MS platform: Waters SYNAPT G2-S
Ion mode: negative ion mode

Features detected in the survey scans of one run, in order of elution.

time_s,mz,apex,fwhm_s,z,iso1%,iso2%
546,904.592,1.0e3,13,-,-,-
546,899.482,1.0e3,27,-,-,-
546,612.332,8.8e2,9,1,63,-
546,902.421,8.3e2,24,-,-,-
546,862.557,5.3e2,35,-,-,-
546,256.847,4.4e2,5,-,-,-
546,865.577,4.2e2,12,-,-,-
547,459.271,2.2e3,6,-,-,-
547,545.270,2.1e3,7,-,-,-
547,647.319,1.7e3,7,-,-,-
547,923.479,1.3e3,8,-,-,-
547,457.234,9.1e2,11,-,-,-
547,765.344,5.0e2,10,-,-,-
547,844.563,4.9e2,11,-,-,-
548,533.286,2.7e3,7,1,35,-
548,361.237,2.1e3,4,-,-,-
548,452.277,1.9e3,5,-,-,-
548,767.357,1.4e3,13,1,59,-
548,737.311,9.0e2,8,-,-,-
548,489.258,7.8e2,32,-,-,-
548,709.318,7.3e2,10,-,-,-
548,697.316,7.1e2,11,-,-,-
548,505.132,5.1e2,19,-,-,-
548,892.466,4.3e2,10,-,-,-
549,902.516,2.8e3,55,-,-,-
549,480.289,2.0e3,5,-,-,-
549,769.554,1.5e3,37,-,-,-
549,888.445,1.4e3,40,-,-,-
549,848.472,8.2e2,36,-,-,-
549,794.528,7.6e2,32,-,-,-
549,819.557,7.1e2,21,-,-,-
549,684.341,6.1e2,19,-,-,-
549,311.221,5.8e2,8,-,-,-
549,814.520,5.7e2,7,-,-,-
549,808.391,4.8e2,9,-,-,-
549,769.498,3.6e2,9,-,-,-
551,876.496,3.2e3,94,-,-,-
551,774.513,1.7e3,12,-,-,-
551,897.475,1.2e3,24,-,-,-
551,592.262,8.6e2,28,-,-,-
